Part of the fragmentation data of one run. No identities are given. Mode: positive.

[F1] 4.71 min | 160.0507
strong (>30%): 130.0370 143.0452
medium (5-30%): 92.9852 115.0239 116.0272 117.0255 131.0434 132.0522 142.0373 158.0344 160.0503
weak (<5%): 98.9422 118.0326

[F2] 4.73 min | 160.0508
strong (>30%): 130.0366 143.0462
medium (5-30%): 82.9442 83.9788 92.9852 103.0227 105.0374 115.0228 117.0256 120.0255 131.0404 132.0523 158.0332 160.0514

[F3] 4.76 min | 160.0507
strong (>30%): 130.0361 143.0456 160.0496
medium (5-30%): 92.9855 103.0222 111.9973 112.9585 115.0226 117.0266 118.0329 130.9728 132.0522 144.0506 148.9863

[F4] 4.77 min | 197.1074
strong (>30%): 70.0268 98.0264 124.0824 154.0478 169.1098 197.1084
medium (5-30%): 72.0424 100.0424 105.0017 111.9954 126.0516 141.1102 153.0397 155.0490

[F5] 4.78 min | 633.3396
strong (>30%): 280.1303 308.1266
medium (5-30%): 183.1271 211.1239 229.1367 281.1334 309.1297
weak (<5%): 213.0453 326.1971

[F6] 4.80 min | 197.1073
strong (>30%): 70.0264 98.0259 124.0825 154.0480 197.1071
medium (5-30%): 72.0420 100.0455 111.9943 126.0517 137.0405 141.1098 153.0415 155.0494 169.1093

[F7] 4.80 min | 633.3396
strong (>30%): 280.1299 308.1273
medium (5-30%): 183.1259 211.1229 229.1369 281.1338 309.1294 326.1956
weak (<5%): 185.0491 213.0487

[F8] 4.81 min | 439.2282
strong (>30%): 280.1299
medium (5-30%): 167.0355 185.0485 195.0343 212.0617 213.0464 262.1198 281.1332 437.1853
weak (<5%): 308.1280

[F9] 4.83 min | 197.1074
strong (>30%): 70.0268 98.0264 124.0826 154.0476 169.1093 197.1065
medium (5-30%): 72.0425 100.0411 109.0591 125.0413 141.1115 152.0816 153.0401 180.0809

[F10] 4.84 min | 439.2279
strong (>30%): 280.1299
medium (5-30%): 167.0359 185.0488 195.0346 212.0615 213.0466 262.1178 281.1329 308.1243 437.1870
weak (<5%): 214.0491 282.1370

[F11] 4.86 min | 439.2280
strong (>30%): 280.1303
medium (5-30%): 167.0349 185.0486 212.0601 213.0464 262.1155 281.1335 308.1270 437.1878
weak (<5%): 195.0332

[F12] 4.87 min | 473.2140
strong (>30%): 280.1314
medium (5-30%): 130.9734 167.0356 185.0471 186.0549 195.0355 212.0605 213.0470 229.1342 255.2140 281.1336 308.1266 314.1172 471.2895

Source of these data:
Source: Micrococcus sp.
Acquired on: impact HD
Run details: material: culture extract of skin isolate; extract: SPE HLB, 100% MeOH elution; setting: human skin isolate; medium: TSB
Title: Human Skin Microbiome Isolates
